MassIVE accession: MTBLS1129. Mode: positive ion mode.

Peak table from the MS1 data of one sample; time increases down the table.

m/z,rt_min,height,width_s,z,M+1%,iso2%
701.925,4.03,2.1e4,2,2,85,-
554.343,4.03,2.1e4,1,-,-,-
708.661,4.03,1.9e4,2,2,93,-
570.930,4.03,1.8e4,2,-,-,-
573.730,4.03,1.8e4,2,-,-,-
941.555,4.03,1.5e4,1,-,-,-
573.951,4.04,6.4e4,2,-,-,-
574.353,4.04,6.2e4,2,-,-,-
711.689,4.04,4.9e4,3,2,125,-
573.564,4.04,4.6e4,2,-,-,-
559.551,4.04,3.9e4,2,-,-,-
721.168,4.04,3.5e4,2,2,77,-
589.953,4.04,3.5e4,1,-,-,-
566.552,4.04,3.5e4,2,-,-,-
721.421,4.04,3.4e4,2,2,63,-
580.953,4.04,3.3e4,3,-,-,-
708.181,4.04,3.2e4,2,-,-,-
732.425,4.04,3.2e4,2,2,62,-
732.173,4.04,3.0e4,2,2,106,-
570.529,4.04,2.7e4,2,-,-,-
719.669,4.04,2.4e4,2,2,85,-
563.147,4.04,2.2e4,2,-,-,-
581.535,4.04,2.2e4,1,-,-,-
968.881,4.04,2.2e4,1,-,-,-
708.912,4.04,2.2e4,1,-,-,-
951.894,4.04,2.2e4,2,3,131,-
713.179,4.04,2.1e4,2,-,-,-
953.541,4.04,2.0e4,1,3,144,-
563.341,4.04,2.0e4,4,-,-,-
720.904,4.04,1.9e4,1,-,-,-
712.916,4.04,1.9e4,2,-,-,-
565.749,4.04,1.8e4,2,-,-,-
943.579,4.04,1.7e4,3,-,-,-
574.152,4.04,7.5e4,3,-,-,-
964.917,4.04,7.4e4,2,3,126,-
718.433,4.04,6.9e4,2,2,87,-
582.756,4.04,6.8e4,2,-,-,-
577.163,4.04,6.1e4,3,-,-,-
582.367,4.04,5.5e4,3,-,-,-
575.157,4.04,4.8e4,2,-,-,-
